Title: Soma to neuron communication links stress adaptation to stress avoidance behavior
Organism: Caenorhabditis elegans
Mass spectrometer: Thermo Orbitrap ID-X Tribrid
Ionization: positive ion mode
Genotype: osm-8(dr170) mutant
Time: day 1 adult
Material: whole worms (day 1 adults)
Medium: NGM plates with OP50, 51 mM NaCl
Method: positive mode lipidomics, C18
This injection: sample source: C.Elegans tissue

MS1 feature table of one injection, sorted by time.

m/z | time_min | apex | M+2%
366.3213 | 2.47 | 4.5e5 | -
272.2947 | 2.47 | 2.6e5 | -
414.3213 | 2.47 | 1.8e5 | -
297.1698 | 2.47 | 1.6e5 | -
311.1462 | 2.47 | 1.4e5 | -
424.2540 | 2.47 | 1.4e5 | -
443.2251 | 2.47 | 1.3e5 | -
476.3217 | 2.47 | 1.3e5 | -
581.3796 | 2.47 | 1.2e5 | -
518.3322 | 2.47 | 1.1e5 | -
350.3264 | 2.50 | 4.5e5 | -
296.2584 | 2.50 | 3.8e5 | -
542.3215 | 2.50 | 3.6e5 | -
668.3923 | 2.50 | 1.8e5 | -
394.3525 | 2.50 | 1.8e5 | -
644.4940 | 2.50 | 1.3e5 | -
488.3578 | 2.50 | 1.1e5 | -
434.3109 | 2.50 | 1.0e5 | -
440.2770 | 2.52 | 5.9e5 | -
580.3601 | 2.52 | 4.4e5 | -
322.2951 | 2.52 | 3.7e5 | -
327.2504 | 2.52 | 3.7e5 | -
436.2540 | 2.52 | 3.6e5 | -
488.2852 | 2.52 | 1.2e5 | -
314.1961 | 2.52 | 1.1e5 | -
536.3428 | 2.52 | 1.1e5 | -
460.2540 | 2.52 | 9.8e4 | -
258.2215 | 2.55 | 4.5e5 | -
261.2424 | 2.55 | 1.6e5 | -
508.2751 | 2.55 | 1.1e5 | -
350.2536 | 2.55 | 9.6e4 | -
502.2737 | 2.57 | 3.1e5 | -
842.4533 | 2.57 | 2.0e5 | -
692.4124 | 2.57 | 1.8e5 | -
600.4680 | 2.57 | 1.4e5 | -
756.4441 | 2.57 | 1.2e5 | -
291.2319 | 2.57 | 1.1e5 | -
421.2628 | 2.57 | 1.0e5 | -
604.3598 | 2.57 | 9.8e4 | -
906.5120 | 2.57 | 9.7e4 | -
372.3471 | 2.60 | 4.4e5 | -
622.3709 | 2.60 | 4.1e5 | -
655.3980 | 2.60 | 2.8e5 | -
326.3781 | 2.60 | 2.7e5 | -
634.4523 | 2.60 | 1.7e5 | -
354.3366 | 2.60 | 1.5e5 | -
362.2537 | 2.60 | 1.5e5 | -
394.3293 | 2.60 | 1.2e5 | -
696.4078 | 2.60 | 1.1e5 | -
532.3117 | 2.60 | 1.0e5 | -
556.4418 | 2.62 | 2.4e5 | -
300.1805 | 2.62 | 2.4e5 | -
460.3267 | 2.62 | 1.3e5 | -
412.3420 | 2.65 | 7.9e5 | -
590.4260 | 2.65 | 1.7e5 | -
283.2267 | 2.65 | 1.0e5 | -
258.2791 | 2.65 | 9.8e4 | -
284.3312 | 2.65 | 9.7e4 | -
618.3761 | 2.67 | 7.4e5 | -
512.4155 | 2.67 | 3.3e5 | -
403.2325 | 2.67 | 2.4e5 | -
407.2474 | 2.67 | 1.3e5 | -
522.2909 | 2.67 | 1.2e5 | -
445.6360 | 2.70 | 3.2e5 | -
546.3998 | 2.70 | 2.4e5 | -
636.3864 | 2.70 | 2.1e5 | -
708.4236 | 2.70 | 1.7e5 | -
425.2145 | 2.70 | 1.4e5 | -
350.2901 | 2.70 | 1.2e5 | -
684.3863 | 2.70 | 1.1e5 | -
449.2945 | 2.70 | 1.0e5 | -
694.4074 | 2.70 | 1.0e5 | -
488.3579 | 2.70 | 9.7e4 | -
667.9504 | 2.73 | 1.0e6 | -
506.2867 | 2.73 | 4.4e5 | -
564.2949 | 2.73 | 2.5e5 | -
570.8248 | 2.73 | 2.5e5 | -
1334.8936 | 2.73 | 2.4e5 | 43
592.3268 | 2.73 | 2.2e5 | -
450.3061 | 2.73 | 1.6e5 | -
368.2278 | 2.73 | 1.5e5 | -
376.2692 | 2.73 | 1.5e5 | -
820.4596 | 2.73 | 1.3e5 | -
1140.6428 | 2.73 | 1.1e5 | -
804.4653 | 2.73 | 1.0e5 | -
326.3052 | 2.73 | 1.0e5 | -
403.1939 | 2.73 | 9.7e4 | -
1165.7466 | 2.75 | 8.0e5 | -
662.4026 | 2.75 | 6.1e5 | -
468.3893 | 2.75 | 3.9e5 | -
389.2538 | 2.75 | 2.7e5 | -
515.3837 | 2.75 | 2.1e5 | -
306.2402 | 2.75 | 2.0e5 | -
700.4181 | 2.75 | 1.7e5 | -
506.3324 | 2.75 | 1.4e5 | -
332.2431 | 2.75 | 1.3e5 | -
410.3625 | 2.75 | 9.8e4 | -
502.3737 | 2.78 | 1.7e5 | -
488.2739 | 2.78 | 1.7e5 | -
260.1492 | 2.78 | 1.4e5 | -
